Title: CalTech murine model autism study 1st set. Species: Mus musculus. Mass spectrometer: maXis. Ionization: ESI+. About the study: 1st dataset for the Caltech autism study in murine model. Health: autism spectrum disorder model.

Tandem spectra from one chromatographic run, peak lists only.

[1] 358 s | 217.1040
98.9741, Intensität 13.8
148.0149, Intensität 4.9
155.9678, Intensität 4.3
158.0102, Intensität 6.5
169.9687, Intensität 7.4
172.0403, Intensität 9.8
173.9520, Intensität 8.0
181.0546, Intensität 15.7
190.0661, Intensität 7.1
192.9854, Intensität 4.6
194.9606, Intensität 9.8
195.0562, Intensität 36.0
200.1293, Intensität 10.2
210.9873, Intensität 6.5
217.1027, Intensität 100.0

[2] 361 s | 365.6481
120.0792, Intensität 3.4
209.1221, Intensität 3.4
215.1013, Intensität 5.0
216.1141, Intensität 4.3
244.1120, Intensität 2.9
245.1160, Intensität 3.9
246.1084, Intensität 4.6
257.1201, Intensität 4.0
264.1255, Intensität 7.2
266.1179, Intensität 4.7
275.1269, Intensität 28.0
277.0005, Intensität 2.9
287.1275, Intensität 14.8
296.1304, Intensität 3.2
305.1377, Intensität 100.0
306.1404, Intensität 6.7
333.6848, Intensität 3.4
336.8578, Intensität 3.3

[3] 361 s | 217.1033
123.0811, Intensität 9.2
127.9824, Intensität 7.4
132.9560, Intensität 6.0
133.9430, Intensität 8.8
155.9719, Intensität 11.3
157.9854, Intensität 11.6
158.0629, Intensität 15.5
164.9410, Intensität 8.5
166.0768, Intensität 7.7
171.9697, Intensität 7.4
174.9693, Intensität 7.7
176.9760, Intensität 9.2
177.0029, Intensität 9.2
180.1019, Intensität 11.6
192.9766, Intensität 8.8
195.0223, Intensität 15.5
213.0081, Intensität 8.5
217.1026, Intensität 100.0

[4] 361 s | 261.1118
98.9740, Intensität 7.3
117.0670, Intensität 6.2
127.1108, Intensität 20.1
149.9750, Intensität 7.1
158.9946, Intensität 6.5
163.0739, Intensität 9.2
165.0233, Intensität 5.4
165.9591, Intensität 5.7
176.0147, Intensität 7.1
179.1054, Intensität 6.8
195.9846, Intensität 7.1
214.2117, Intensität 12.2
218.9960, Intensität 9.0
226.1540, Intensität 5.7
232.0275, Intensität 7.9
239.0561, Intensität 5.2
243.1354, Intensität 9.0
261.1102, Intensität 100.0

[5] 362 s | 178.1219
91.0563, Intensität 9.9
119.0494, Intensität 20.2
130.9969, Intensität 9.9
143.0643, Intensität 4.7
149.1280, Intensität 4.3
159.9390, Intensität 8.3
163.0099, Intensität 9.5
165.0574, Intensität 13.4
178.1190, Intensität 100.0

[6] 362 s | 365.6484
150.0979, Intensität 3.6
194.1183, Intensität 12.4
200.0801, Intensität 3.0
245.1201, Intensität 4.6
250.8331, Intensität 3.2
259.9753, Intensität 3.4
264.1239, Intensität 6.5
266.1264, Intensität 5.5
273.1294, Intensität 4.9
275.1332, Intensität 19.4
287.1278, Intensität 11.4
289.2754, Intensität 4.3
305.1406, Intensität 100.0
306.1364, Intensität 4.0
317.1335, Intensität 3.6
321.1181, Intensität 3.6
324.1613, Intensität 3.1
357.1367, Intensität 4.3

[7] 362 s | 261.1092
113.0588, Intensität 9.5
132.0984, Intensität 9.9
141.0752, Intensität 14.0
145.0195, Intensität 8.3
158.9807, Intensität 7.2
161.0909, Intensität 5.7
161.1206, Intensität 9.9
162.0079, Intensität 10.2
168.0046, Intensität 12.5
175.9978, Intensität 8.7
177.0091, Intensität 10.6
181.9730, Intensität 8.0
194.9417, Intensität 6.8
197.1121, Intensität 24.6
237.0229, Intensität 18.9
259.1270, Intensität 7.2
261.1128, Intensität 100.0

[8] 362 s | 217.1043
79.0527, Intensität 9.4
97.9898, Intensität 6.2
146.9954, Intensität 7.6
148.0844, Intensität 7.1
149.1310, Intensität 7.1
151.9433, Intensität 4.4
157.0808, Intensität 7.1
158.0129, Intensität 9.4
158.1128, Intensität 3.8
158.9966, Intensität 5.9
174.9681, Intensität 7.1
176.0093, Intensität 5.6
176.0222, Intensität 8.5
176.9328, Intensität 6.8
177.0184, Intensität 5.9
181.1247, Intensität 8.5
195.0173, Intensität 5.9
217.1031, Intensität 100.0

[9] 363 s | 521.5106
117.0677, Intensität 14.9
148.0016, Intensität 100.0
162.0975, Intensität 16.8
167.0411, Intensität 20.8
190.1693, Intensität 15.8
253.9922, Intensität 15.8
295.0060, Intensität 16.8
299.1308, Intensität 19.3
321.1519, Intensität 15.3
337.2502, Intensität 21.3
391.2513, Intensität 16.3
391.4619, Intensität 16.3
410.4832, Intensität 20.3
483.2841, Intensität 23.3
487.2788, Intensität 17.3
498.4911, Intensität 46.5
498.9971, Intensität 24.8
518.2344, Intensität 20.3

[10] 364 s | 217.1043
121.0768, Intensität 7.9
129.9605, Intensität 6.4
133.9241, Intensität 4.7
133.9564, Intensität 6.4
148.9758, Intensität 8.2
158.0168, Intensität 6.7
172.0949, Intensität 8.2
174.9501, Intensität 4.1
176.0127, Intensität 6.7
176.9852, Intensität 6.4
195.0224, Intensität 10.5
199.1656, Intensität 5.6
211.0634, Intensität 6.4
217.1054, Intensität 100.0

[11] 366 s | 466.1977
144.0344, Intensität 6.8
163.0894, Intensität 7.4
171.1158, Intensität 6.6
213.0999, Intensität 8.9
225.0998, Intensität 7.2
230.1181, Intensität 11.0
280.1358, Intensität 9.1
285.1152, Intensität 9.5
318.1619, Intensität 7.4
331.1307, Intensität 8.1
333.1358, Intensität 7.2
343.1274, Intensität 9.5
346.1510, Intensität 8.1
371.1445, Intensität 7.2
389.1506, Intensität 9.8
406.1790, Intensität 13.0
407.1581, Intensität 7.2
466.1937, Intensität 100.0

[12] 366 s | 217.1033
98.9766, Intensität 6.9
116.9715, Intensität 5.3
139.9996, Intensität 10.5
159.1213, Intensität 5.9
170.9844, Intensität 7.2
173.0825, Intensität 8.6
175.9509, Intensität 5.6
176.0271, Intensität 6.6
191.9679, Intensität 6.9
196.0191, Intensität 6.6
217.1024, Intensität 100.0

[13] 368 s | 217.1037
80.0060, Intensität 10.1
97.9941, Intensität 13.1
98.9702, Intensität 15.0
132.9532, Intensität 6.4
133.9249, Intensität 18.7
139.9950, Intensität 16.2
150.9634, Intensität 9.2
151.9352, Intensität 7.0
153.1284, Intensität 6.7
155.9754, Intensität 7.3
174.9605, Intensität 14.7
176.9547, Intensität 7.6
194.0755, Intensität 8.0
201.0427, Intensität 10.4
202.0958, Intensität 8.3
204.1079, Intensität 8.0
209.0793, Intensität 6.7
217.1026, Intensität 100.0

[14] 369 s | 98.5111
75.9905, Intensität 20.8
87.0025, Intensität 100.0
96.0047, Intensität 23.6

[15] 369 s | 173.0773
96.9366, Intensität 9.2
115.0519, Intensität 7.1
121.0040, Intensität 6.5
126.9702, Intensität 8.8
131.9312, Intensität 36.1
132.0004, Intensität 4.1
132.9607, Intensität 8.5
134.9608, Intensität 6.1
139.0320, Intensität 10.9
143.0524, Intensität 7.5
149.9402, Intensität 12.9
155.1052, Intensität 8.2
157.0224, Intensität 6.1
167.9683, Intensität 6.5
168.9774, Intensität 7.5
168.9953, Intensität 6.8
170.0619, Intensität 17.0
173.0773, Intensität 100.0

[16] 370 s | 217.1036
81.0684, Intensität 5.8
100.0759, Intensität 7.8
103.9049, Intensität 7.6
119.0853, Intensität 6.8
125.9866, Intensität 7.1
130.9979, Intensität 9.1
133.9103, Intensität 9.4
134.9543, Intensität 7.1
145.0610, Intensität 8.1
155.9659, Intensität 6.3
173.0804, Intensität 8.4
173.9756, Intensität 6.8
176.0243, Intensität 6.8
177.0064, Intensität 6.8
181.0297, Intensität 7.1
195.0253, Intensität 8.1
197.0481, Intensität 7.6
217.1047, Intensität 100.0

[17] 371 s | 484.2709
88.0366, Intensität 49.0
89.0432, Intensität 13.1
152.0356, Intensität 11.8
255.2118, Intensität 12.2
262.9417, Intensität 14.3
299.1420, Intensität 26.5
329.1504, Intensität 12.2
349.1214, Intensität 15.9
371.0919, Intensität 15.5
399.0920, Intensität 12.2
420.2759, Intensität 100.0
427.2855, Intensität 15.1
448.2815, Intensität 15.5
459.0028, Intensität 13.1
466.1954, Intensität 16.7
468.2102, Intensität 14.7
475.1656, Intensität 15.5
484.2704, Intensität 37.5

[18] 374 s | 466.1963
176.0268, Intensität 11.3
223.0846, Intensität 10.2
227.1210, Intensität 12.7
247.2313, Intensität 14.1
269.1234, Intensität 14.5
285.1255, Intensität 25.1
293.1415, Intensität 11.3
297.1183, Intensität 11.7
319.1853, Intensität 10.6
327.6971, Intensität 10.6
329.9413, Intensität 14.5
340.1024, Intensität 12.0
402.9984, Intensität 11.7
406.1694, Intensität 20.8
409.4121, Intensität 12.4
413.6714, Intensität 14.1
430.1840, Intensität 12.0
466.1952, Intensität 100.0

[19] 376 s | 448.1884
95.0773, Intensität 4.5
183.0714, Intensität 4.7
189.0780, Intensität 4.5
210.0799, Intensität 5.0
210.1305, Intensität 4.4
212.1470, Intensität 4.8
218.1148, Intensität 4.4
229.1355, Intensität 5.1
239.1167, Intensität 4.4
241.1379, Intensität 14.4
254.1368, Intensität 8.0
272.1470, Intensität 4.5
299.1359, Intensität 11.4
300.1381, Intensität 5.9
320.1089, Intensität 7.7
327.1694, Intensität 100.0
328.1712, Intensität 22.0
383.0879, Intensität 4.5

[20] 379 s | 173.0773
130.0609, Intensität 4.8
130.9893, Intensität 15.9
131.9264, Intensität 16.8
132.0003, Intensität 14.3
132.9594, Intensität 9.2
144.0330, Intensität 6.3
146.9978, Intensität 9.5
148.9836, Intensität 8.9
149.9376, Intensität 17.8
150.0115, Intensität 7.3
152.0538, Intensität 7.3
154.9698, Intensität 9.8
155.1015, Intensität 5.1
173.0756, Intensität 100.0

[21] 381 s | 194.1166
79.9822, Intensität 11.3
89.0569, Intensität 8.2
93.0663, Intensität 6.8
101.9496, Intensität 6.5
124.0827, Intensität 10.6
135.0477, Intensität 12.7
137.0838, Intensität 4.1
151.9747, Intensität 11.0
153.0200, Intensität 9.2
158.9944, Intensität 6.8
165.9963, Intensität 5.1
177.0904, Intensität 6.8
178.0804, Intensität 6.5
194.1134, Intensität 100.0

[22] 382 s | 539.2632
148.9868, Intensität 21.4
320.1066, Intensität 12.8
337.2575, Intensität 13.3
377.2419, Intensität 13.0
395.2542, Intensität 33.7
395.4825, Intensität 19.9
396.2819, Intensität 12.5
413.2650, Intensität 94.4
414.2745, Intensität 12.2
486.2417, Intensität 17.3
498.4977, Intensität 45.9
498.9915, Intensität 14.3
503.2513, Intensität 21.7
507.4922, Intensität 38.5
508.5008, Intensität 13.3
522.2478, Intensität 12.2
536.3215, Intensität 25.2
539.2686, Intensität 100.0

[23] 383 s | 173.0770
129.0535, Intensität 5.6
131.9300, Intensität 15.1
132.0076, Intensität 4.6
132.9299, Intensität 3.5
132.9494, Intensität 5.4
132.9664, Intensität 5.4
133.0060, Intensität 5.2
137.9625, Intensität 4.8
150.0106, Intensität 7.7
151.9288, Intensität 3.9
155.1154, Intensität 5.4
162.0148, Intensität 5.4
167.9698, Intensität 3.3
173.0786, Intensität 100.0

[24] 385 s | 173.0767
116.0705, Intensität 8.5
131.9288, Intensität 7.3
132.0035, Intensität 6.0
132.8892, Intensität 4.3
132.9579, Intensität 11.6
134.0124, Intensität 7.0
145.0539, Intensität 7.0
149.0049, Intensität 5.3
149.0750, Intensität 6.3
150.0094, Intensität 4.8
150.9416, Intensität 10.1
150.9686, Intensität 8.3
153.9789, Intensität 8.0
156.9724, Intensität 8.0
167.0193, Intensität 5.3
168.9603, Intensität 5.8
173.0774, Intensität 100.0

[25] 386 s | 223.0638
115.0012, Intensität 17.4
116.9898, Intensität 15.5
141.9596, Intensität 24.4
145.9642, Intensität 12.2
153.0858, Intensität 8.0
158.0107, Intensität 9.9
158.9792, Intensität 15.0
176.9786, Intensität 12.7
189.1202, Intensität 13.1
193.9854, Intensität 10.8
195.0730, Intensität 17.4
203.0876, Intensität 13.6
204.9940, Intensität 8.5
207.0337, Intensität 100.0
208.0330, Intensität 10.8
209.0116, Intensität 38.0
210.0186, Intensität 14.6
223.0608, Intensität 84.5

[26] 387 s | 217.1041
91.0514, Intensität 5.2
116.9817, Intensität 5.0
134.8880, Intensität 4.3
145.9637, Intensität 5.9
148.9396, Intensität 5.5
150.9717, Intensität 9.3
155.9976, Intensität 7.7
157.9902, Intensität 5.0
158.9978, Intensität 5.5
170.9846, Intensität 4.1
173.9863, Intensität 4.6
174.9632, Intensität 10.5
185.0290, Intensität 5.2
190.0658, Intensität 5.7
192.0063, Intensität 5.9
194.9774, Intensität 4.1
207.0975, Intensität 10.0
217.1042, Intensität 100.0

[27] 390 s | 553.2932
85.0273, Intensität 12.2
91.0546, Intensität 8.7
122.0288, Intensität 9.1
130.0823, Intensität 11.1
145.1020, Intensität 10.0
161.1294, Intensität 7.7
164.0403, Intensität 8.8
314.9390, Intensität 6.1
331.1893, Intensität 11.2
378.6849, Intensität 6.4
457.3276, Intensität 15.1
475.3416, Intensität 11.7
518.1981, Intensität 7.4
526.9885, Intensität 13.9
532.9965, Intensität 6.7
538.3590, Intensität 15.2
550.2917, Intensität 7.7
553.2964, Intensität 100.0

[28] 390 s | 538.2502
122.0237, Intensität 7.8
136.0609, Intensität 6.6
250.9132, Intensität 7.3
326.2618, Intensität 8.9
368.7642, Intensität 7.1
423.9836, Intensität 8.2
498.4918, Intensität 14.4
498.9992, Intensität 11.7
499.1693, Intensität 6.8
502.2342, Intensität 30.8
518.3273, Intensität 8.6
519.0090, Intensität 11.3
520.2416, Intensität 27.9
520.2791, Intensität 7.8
521.2446, Intensität 7.3
522.3530, Intensität 12.0
536.3355, Intensität 23.0
538.2512, Intensität 100.0

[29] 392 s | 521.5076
148.0011, Intensität 59.9
238.1103, Intensität 18.0
244.9273, Intensität 15.3
315.9137, Intensität 18.5
324.1915, Intensität 15.8
341.9466, Intensität 18.5
405.9216, Intensität 15.8
406.1807, Intensität 14.9
484.2567, Intensität 22.5
489.4795, Intensität 15.3
498.4986, Intensität 100.0
498.7342, Intensität 15.3
502.2707, Intensität 34.2
502.3252, Intensität 19.4
503.3562, Intensität 24.8
507.5061, Intensität 59.0
507.9984, Intensität 27.5
519.3260, Intensität 30.6

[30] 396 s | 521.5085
130.9769, Intensität 23.0
147.9995, Intensität 61.8
177.1598, Intensität 22.4
242.0061, Intensität 24.2
265.1171, Intensität 22.4
296.1385, Intensität 22.4
386.2333, Intensität 29.7
397.2628, Intensität 48.5
424.6868, Intensität 24.9
484.2970, Intensität 36.4
486.2666, Intensität 74.6
487.2726, Intensität 48.5
498.4962, Intensität 95.8
504.2736, Intensität 100.0
505.2072, Intensität 24.9
505.2699, Intensität 38.8
506.2748, Intensität 23.0
507.4992, Intensität 32.1
